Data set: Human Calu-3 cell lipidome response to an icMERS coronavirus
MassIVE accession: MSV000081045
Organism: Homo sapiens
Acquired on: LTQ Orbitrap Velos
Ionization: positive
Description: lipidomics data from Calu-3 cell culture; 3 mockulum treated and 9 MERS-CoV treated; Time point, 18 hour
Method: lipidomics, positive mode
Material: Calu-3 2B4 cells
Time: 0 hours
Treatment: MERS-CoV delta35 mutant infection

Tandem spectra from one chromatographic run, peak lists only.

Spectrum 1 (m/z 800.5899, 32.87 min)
184.064:17 462.370:8 481.432:9 538.381:12 601.672:11 615.663:24 643.775:7 699.960:6 702.630:7 715.435:24 716.429:15 722.615:8 738.483:6 740.579:12 741.541:25 743.728:6 749.740:13 755.809:6 756.969:14 757.729:12 764.440:6 765.270:13 770.795:13 772.661:7 778.834:7 782.745:100 783.662:14 784.487:6

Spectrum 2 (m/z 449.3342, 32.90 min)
122.985:7 137.034:4 165.097:3 213.172:3 219.088:4 251.149:3 263.330:3 277.262:3 291.247:3 320.285:3 333.303:5 337.333:2 345.794:3 361.351:4 365.052:6 373.266:4 375.421:7 389.302:28 390.819:13 403.393:3 405.487:4 406.975:8 407.821:3 413.269:11 419.689:3 431.335:100 432.347:16 433.222:4

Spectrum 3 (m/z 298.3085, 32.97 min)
85.084:1 136.024:4 149.111:2 161.150:3 170.170:1 182.098:1 183.063:2 185.189:2 189.071:2 197.251:1 206.904:2 210.138:2 220.209:4 223.174:2 238.150:7 239.132:8 245.271:3 252.217:2 253.288:4 254.289:2 255.165:2 256.142:15 257.226:3 262.272:2 263.225:14 280.226:58 281.219:35 298.304:100

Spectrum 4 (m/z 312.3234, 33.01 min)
95.130:2 125.071:3 128.949:2 169.916:2 173.083:2 178.200:1 181.109:1 186.100:3 195.000:3 207.116:2 211.149:2 214.227:2 227.103:6 228.112:1 230.986:2 238.198:2 249.286:2 252.246:2 253.225:5 255.287:3 266.327:1 268.764:4 270.173:3 276.291:4 294.327:31 295.230:17 298.273:2 312.322:100

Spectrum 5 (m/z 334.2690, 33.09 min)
97.048:5 106.909:7 108.137:8 109.127:9 121.021:7 123.143:15 128.916:6 138.085:10 160.963:5 167.153:4 174.027:5 176.167:7 180.095:4 207.266:7 209.244:4 214.174:5 220.186:5 228.251:5 249.144:4 252.275:13 264.110:5 274.140:10 275.227:10 276.259:16 289.256:3 306.328:10 316.301:100 317.308:6

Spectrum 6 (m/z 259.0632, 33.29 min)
113.037:8 114.860:8 129.030:20 136.995:5 146.173:15 147.074:48 149.168:6 156.807:15 161.041:18 163.171:12 165.099:10 167.861:5 171.098:11 175.119:25 181.936:7 185.063:6 188.093:5 189.121:15 199.105:52 200.000:8 201.068:7 214.169:14 215.056:20 217.071:81 224.120:7 227.210:13 241.192:100 242.019:75

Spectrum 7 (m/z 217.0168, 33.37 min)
89.125:3 95.077:3 111.127:4 114.126:9 115.000:2 119.079:2 121.104:2 129.038:8 137.002:2 140.027:1 147.186:4 155.001:42 155.925:7 157.101:100 157.992:7 161.076:5 171.163:4 173.085:43 175.183:16 176.022:5 194.139:2 199.131:45 200.055:2

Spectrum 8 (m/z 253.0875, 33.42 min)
58.992:31 95.116:5 109.099:3 111.094:3 123.060:6 125.144:5 127.074:2 138.123:5 146.983:4 150.953:5 153.022:3 155.096:4 161.061:2 166.946:3 169.021:5 176.993:10 178.046:8 181.048:3 193.024:32 194.973:33 196.179:26 197.202:5 207.147:6 209.203:2 210.955:64 217.147:14 235.112:100 236.245:8

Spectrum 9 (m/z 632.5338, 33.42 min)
363.272:1 364.277:1 365.279:1 390.295:1 475.397:1 476.402:5 477.408:8 478.410:3 502.416:1 503.429:1 518.404:3 519.406:16 520.409:13 559.488:1 560.491:1 616.508:1 617.514:1 632.533:100

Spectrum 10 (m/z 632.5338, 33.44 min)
364.316:5 365.270:2 390.382:1 475.434:3 476.462:17 477.474:21 478.475:13 479.540:1 502.507:2 503.587:4 517.684:1 518.500:19 519.456:100 520.478:79 521.501:6 545.591:1 559.563:2 560.716:1 572.338:3 573.498:2 574.581:1 575.565:2 588.392:1 596.441:1 614.503:6 615.553:5 616.599:4 617.576:3

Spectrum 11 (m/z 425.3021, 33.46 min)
207.205:2 211.166:3 219.230:3 245.209:3 267.244:2 285.317:4 294.944:2 301.341:2 313.207:8 319.394:2 323.337:7 327.066:3 339.126:3 340.357:3 341.299:23 351.266:3 365.411:12 366.188:3 367.271:3 368.282:5 369.290:100 370.291:7 379.268:3 381.345:3 382.423:2 397.460:6 407.496:41 408.447:8

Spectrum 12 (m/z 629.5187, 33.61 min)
363.266:5 364.310:4 389.350:2 393.381:2 431.372:10 432.374:1 445.391:1 461.373:2 475.454:18 476.458:20 487.394:4 501.431:4 517.457:49 518.442:100 519.334:1 543.482:8 544.503:2 556.491:1 557.692:1 558.646:3 574.576:1 594.327:3 599.681:2 611.605:2 612.516:3 615.637:3

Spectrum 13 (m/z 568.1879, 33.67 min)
281.194:1 283.276:2 297.117:3 355.195:2 369.220:2 371.117:38 441.800:1 452.259:1 455.186:2 460.168:4 483.147:5 493.794:2 503.193:2 505.449:2 507.509:6 508.552:5 509.732:3 511.376:2 518.007:2 519.129:100 522.510:1 524.720:3 525.575:1 533.525:2 541.729:1 549.485:11 550.513:19 551.484:12

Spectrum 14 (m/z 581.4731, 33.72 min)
184.962:17 255.088:2 258.922:3 278.099:2 311.256:2 370.991:12 395.465:2 409.252:3 463.137:3 469.393:100 470.387:12 495.996:5 497.240:3 505.450:3 519.365:2 521.371:6 522.372:5 523.377:7 524.147:5 525.318:8 536.600:3 545.486:3 546.552:3 562.520:3 563.483:26 564.458:17 565.315:6 572.510:3

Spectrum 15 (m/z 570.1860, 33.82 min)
211.934:4 222.995:4 371.189:19 372.153:5 373.080:30 435.140:5 471.511:5 483.464:4 484.957:9 485.993:4 505.278:9 509.573:5 510.462:13 511.397:15 512.340:10 513.225:5 520.176:8 521.081:100 524.412:5 526.040:6 527.372:4 528.209:4 534.187:6 547.896:6 551.577:20 552.418:45 553.463:49 561.198:10

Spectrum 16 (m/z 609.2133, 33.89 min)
277.062:6 307.154:7 309.053:6 311.265:9 318.728:7 355.004:45 363.266:8 367.301:7 375.011:6 415.279:8 477.402:10 479.373:10 489.196:8 492.343:7 511.334:9 524.046:8 527.418:7 533.316:8 549.416:20 551.142:46 553.428:7 562.950:9 573.291:15 575.108:11 579.755:11 590.596:27 591.517:100 592.388:45

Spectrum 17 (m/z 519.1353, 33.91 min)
281.020:40 299.083:16 331.331:4 357.357:4 363.386:8 375.453:9 379.390:4 389.781:6 419.390:4 421.184:6 423.266:4 431.928:7 445.452:10 457.756:8 458.756:6 459.555:18 461.509:13 462.438:4 463.451:6 465.492:5 475.329:11 476.428:8 483.470:5 500.510:11 501.511:100 503.072:67 510.291:13 510.925:4

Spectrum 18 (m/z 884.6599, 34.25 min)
227.105:100 228.063:1 271.232:4 286.921:11 315.232:1 359.227:5 601.291:2 621.523:21 797.583:4 798.568:2 866.934:2 867.597:5

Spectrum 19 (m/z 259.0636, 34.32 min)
92.994:2 93.974:2 96.014:2 114.913:6 118.887:2 156.960:6 203.013:2 217.018:8 222.985:2 241.156:3 259.064:100

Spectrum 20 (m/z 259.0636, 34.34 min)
70.939:4 83.115:2 97.016:3 137.085:5 143.018:5 147.073:11 149.178:21 156.958:20 163.203:5 165.117:6 172.118:5 173.970:6 177.183:10 179.201:6 185.185:7 189.192:5 197.096:4 199.242:16 202.110:9 213.250:18 215.056:5 217.071:43 229.127:8 231.200:9 232.195:3 241.069:100 242.056:4 243.096:3

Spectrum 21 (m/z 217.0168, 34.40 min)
83.026:3 110.991:6 115.101:2 121.084:3 123.107:1 129.150:4 135.072:3 139.055:2 145.134:2 155.111:41 157.059:100 157.971:11 159.159:2 173.084:44 175.164:9 176.024:17 185.219:3 189.220:6 199.162:49 200.119:9

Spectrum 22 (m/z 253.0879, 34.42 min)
69.031:4 81.108:3 97.094:4 109.073:5 111.019:3 128.989:4 135.038:4 138.026:8 151.012:6 152.976:3 155.097:3 165.124:8 168.948:8 175.092:8 176.974:4 178.165:4 179.157:5 193.022:45 194.970:56 196.187:12 197.119:5 207.257:6 209.090:5 210.911:60 217.182:11 225.268:5 235.147:100 236.130:18

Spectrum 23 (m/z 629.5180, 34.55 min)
363.273:2 364.280:1 388.280:1 431.335:17 444.344:1 452.974:1 461.333:2 475.397:8 487.398:2 500.405:1 517.396:34 543.460:7 555.460:1 556.468:1 557.475:1 614.497:2 629.520:100

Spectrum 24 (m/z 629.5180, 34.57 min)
364.257:4 431.334:24 461.334:5 475.417:8 476.367:2 487.424:9 500.400:2 517.406:100 518.411:4 543.441:16 557.475:1 573.455:2 599.518:2 611.515:1 614.492:2

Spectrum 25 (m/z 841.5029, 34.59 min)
183.929:2 207.937:2 507.308:3 581.493:100 583.287:2 634.823:3 656.601:27 657.473:2 663.577:4 700.750:2 705.557:3 730.510:2 741.347:7 743.807:3 754.738:2 755.550:2 756.455:6 757.373:3 758.381:3 759.764:5 781.627:3 782.815:7 783.726:4 805.759:3 813.885:2 819.446:2 823.608:15 824.651:3

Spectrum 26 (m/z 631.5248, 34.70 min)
431.334:1 432.337:3 433.341:3 454.972:2 462.338:1 463.345:1 475.398:1 476.401:3 477.403:2 488.396:1 517.395:1 518.398:12 519.401:13 544.462:2 545.464:2 616.501:1 631.526:100

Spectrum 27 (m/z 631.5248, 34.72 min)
364.335:3 365.294:5 366.314:2 390.394:2 431.368:6 432.374:12 433.332:14 462.447:4 463.378:3 475.456:4 476.477:11 477.477:7 488.552:4 489.479:6 517.401:9 518.424:61 519.422:100 520.418:7 544.589:7 545.456:16 546.212:2 558.592:2 571.286:2 574.675:2 575.530:2 601.621:3 613.433:4 614.637:2

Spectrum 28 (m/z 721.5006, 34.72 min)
102.121:6 131.986:6 169.850:7 184.073:100 185.076:11 206.977:6 209.927:6 223.109:8 242.863:6 504.097:7 519.118:6 657.986:8 658.069:10 687.625:8 710.841:6

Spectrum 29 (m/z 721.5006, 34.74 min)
184.123:58 244.105:17 519.473:14 589.499:16 597.633:35 598.686:16 603.218:29 604.613:14 606.693:25 623.657:27 627.823:14 635.487:14 636.449:16 637.246:29 639.521:15 659.836:14 661.181:21 661.798:27 662.841:23 663.856:40 676.618:18 677.639:19 691.612:21 699.860:19 702.870:39 703.676:100 704.647:47 705.630:26

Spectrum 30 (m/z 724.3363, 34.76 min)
184.078:8 328.372:4 354.409:4 361.332:18 364.363:27 468.523:6 485.310:4 513.545:4 599.657:11 600.645:12 625.714:9 626.694:12 629.648:13 630.611:100 631.914:6 639.323:11 640.150:13 662.130:4 664.580:7 665.853:10 666.579:7 678.549:5 679.761:7 681.565:10 692.573:5 705.603:12 706.705:42 707.654:24

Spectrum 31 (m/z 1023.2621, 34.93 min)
372.433:32 452.778:24 633.856:28 645.341:21 720.277:19 745.910:20 773.383:30 846.963:32 871.920:34 887.281:31 893.781:27 912.501:29 922.979:23 933.375:48 935.550:31 936.742:22 938.639:100 961.960:26 963.599:54 965.630:39 979.965:25 980.910:21 987.511:18 989.447:38 992.570:88 997.645:32 1001.822:43 1014.757:45

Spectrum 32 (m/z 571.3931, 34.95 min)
217.026:10 259.058:13 313.238:10 363.360:8 377.954:14 383.331:8 437.204:10 440.295:10 459.425:9 460.391:22 475.439:12 483.387:12 486.087:24 487.038:16 497.400:13 511.570:31 512.700:13 513.572:21 514.409:16 515.404:17 526.872:13 527.634:13 528.634:16 535.487:9 536.307:13 553.378:100 554.509:50 563.114:79

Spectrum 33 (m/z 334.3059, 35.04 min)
111.073:5 123.137:8 136.159:5 140.911:6 167.077:5 171.106:5 204.108:7 207.106:7 208.254:9 210.152:10 215.220:5 217.090:12 222.178:7 234.153:7 241.249:6 250.294:14 264.281:10 270.330:8 274.244:28 275.066:20 276.335:18 290.301:9 291.683:7 296.338:6 306.374:5 308.113:9 316.315:100 317.238:15

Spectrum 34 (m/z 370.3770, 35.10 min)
95.085:3 97.101:2 106.085:1 109.101:3 111.116:2 116.967:10 118.983:1 123.116:1 128.953:3 159.015:2 161.030:2 192.896:1 195.035:100 211.205:2 252.955:1 268.949:7 294.999:2 310.307:2 310.996:7 323.330:2 329.006:9 334.306:1 340.361:1 352.356:21 353.042:5

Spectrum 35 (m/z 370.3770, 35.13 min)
97.121:2 105.956:2 123.081:3 123.987:4 125.071:2 149.054:2 194.997:17 237.237:2 253.158:2 268.929:3 281.944:2 294.949:7 296.199:3 306.765:2 310.278:7 311.080:5 316.327:3 317.348:2 323.374:9 324.197:8 325.236:3 327.094:2 328.966:57 334.327:13 352.309:100 353.164:23 355.046:27 362.138:4

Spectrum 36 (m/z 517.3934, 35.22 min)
98.096:1 128.953:1 140.106:2 362.266:2 363.273:16 364.280:2 388.280:7 390.296:3 414.333:1 431.335:82 443.332:1 444.343:3 445.351:2 459.412:1 461.332:6 487.397:8 517.395:100

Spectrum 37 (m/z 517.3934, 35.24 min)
360.113:2 362.366:7 363.289:7 364.309:18 388.352:3 390.316:5 431.371:100 432.255:2 433.036:1 444.503:4 459.431:2 461.365:19 487.453:36 499.525:8 500.533:3 502.575:1

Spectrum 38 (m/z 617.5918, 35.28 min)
263.280:1 320.239:100 455.329:1 485.431:1 497.226:1 501.022:2 505.429:11 506.402:5 515.620:1 530.635:1 531.655:2 532.633:4 533.397:2 540.439:2 546.564:1 557.337:3 558.535:2 559.410:3 560.372:1 571.912:1 573.555:2 581.344:3 587.674:2 590.982:1 599.555:11 600.440:7 601.751:2 605.231:2

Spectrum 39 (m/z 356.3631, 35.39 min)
103.935:3 123.123:2 156.144:5 184.198:13 198.169:2 213.258:2 232.186:2 233.201:2 267.049:9 268.035:22 269.064:9 270.325:2 274.867:3 282.226:7 297.273:2 298.267:3 299.358:2 300.347:11 308.820:4 312.255:2 313.258:5 314.286:5 320.299:2 321.286:3 338.370:100 339.344:71 340.379:3 341.138:2

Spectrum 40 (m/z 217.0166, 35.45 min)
72.069:2 83.062:5 99.013:1 109.096:2 111.039:6 114.128:4 119.087:5 123.148:2 129.119:8 131.078:2 133.105:3 135.102:6 147.037:7 155.055:71 156.127:4 157.042:100 158.182:6 159.062:3 161.120:4 173.049:66 175.136:10 176.025:15 181.226:5 185.014:3 189.176:11 198.101:3 199.097:76 200.192:4

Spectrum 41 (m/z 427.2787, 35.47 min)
111.032:6 123.028:5 128.946:15 179.079:5 183.130:7 185.064:14 203.140:6 211.181:7 255.219:11 259.208:7 267.289:13 269.241:100 287.189:36 301.208:7 307.126:12 315.239:32 325.232:6 329.224:14 342.091:10 343.107:11 345.162:8 367.212:13 369.118:7 370.200:6 381.452:9 384.270:5 409.390:88 410.340:29

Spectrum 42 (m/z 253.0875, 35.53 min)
97.056:3 109.016:4 123.066:5 125.154:4 137.070:13 138.072:12 151.082:5 152.960:3 155.061:3 156.110:4 168.970:10 175.098:4 177.061:6 179.120:4 183.176:3 189.196:5 193.061:36 194.204:3 195.032:36 196.214:23 197.136:6 207.183:5 210.993:72 217.086:14 221.231:5 225.244:5 235.188:100 236.200:17

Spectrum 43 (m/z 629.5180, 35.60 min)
98.096:1 140.107:2 352.869:1 363.273:4 364.278:3 388.282:1 431.335:24 432.338:23 453.978:2 454.973:4 461.333:3 462.336:3 475.397:17 476.400:13 487.398:3 488.401:4 500.404:1 501.406:2 517.395:33 518.398:46 543.460:7 544.462:11 556.464:2 557.472:3 558.484:1 614.496:2 615.502:3 629.519:100

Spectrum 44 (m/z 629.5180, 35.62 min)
363.298:2 364.405:3 365.361:3 431.371:16 432.367:17 445.301:1 461.455:4 462.460:5 475.466:9 476.467:8 487.517:5 488.551:6 500.517:1 501.514:2 517.464:42 518.446:100 519.406:8 543.536:8 544.525:15 545.580:2 557.567:1 558.650:2 573.350:2 574.586:2 600.580:2 612.405:3 613.466:3 615.662:1

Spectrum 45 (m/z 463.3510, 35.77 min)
123.116:47 124.838:25 128.953:100 155.009:40 179.825:29 288.359:30 295.127:27 351.194:31 357.658:29 392.427:30 445.407:53

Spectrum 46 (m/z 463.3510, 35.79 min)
141.117:3 154.950:3 193.148:7 333.363:3 335.253:4 349.286:3 351.369:3 375.345:3 378.112:5 379.040:5 381.100:2 386.864:4 389.472:6 390.312:2 399.878:3 402.680:6 403.377:13 404.415:5 405.364:10 406.408:4 407.421:7 417.455:5 421.355:7 427.457:8 428.282:4 445.385:100 446.394:21 454.785:3

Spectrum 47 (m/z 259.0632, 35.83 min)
83.937:4 94.997:3 112.083:3 124.164:6 135.061:7 141.109:14 142.160:2 151.175:4 157.009:6 163.186:3 175.098:4 175.840:9 178.960:4 185.195:27 186.008:6 196.219:4 197.166:4 199.071:26 201.152:39 203.073:16 214.987:16 217.065:42 229.211:8 231.229:10 241.191:100 242.167:66

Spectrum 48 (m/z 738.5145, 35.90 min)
124.999:2 184.073:100 185.076:25 186.077:11 738.516:3

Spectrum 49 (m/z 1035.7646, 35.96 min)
342.159:18 388.895:26 686.205:15 753.857:28 779.796:14 845.828:22 851.557:15 863.545:22 889.207:27 894.550:21 917.749:41 932.121:17 939.523:18 949.438:36 950.666:100 951.521:48 953.648:43 973.862:79 976.775:18 977.414:16 987.216:29 992.382:29 999.607:20 1004.702:30 1005.624:22 1017.665:39 1018.555:30 1021.714:18

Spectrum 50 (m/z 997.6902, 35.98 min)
685.553:100 686.581:45 912.665:15

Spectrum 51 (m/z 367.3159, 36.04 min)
95.079:7 96.994:7 109.117:7 111.026:9 123.045:10 125.094:7 137.116:8 149.121:11 151.192:5 163.140:6 167.133:6 181.082:5 191.179:13 207.120:5 219.148:6 233.265:6 255.239:7 279.267:6 282.239:6 291.212:6 307.310:13 309.068:29 311.357:5 331.368:29 339.406:8 340.133:5 349.295:100 350.330:7
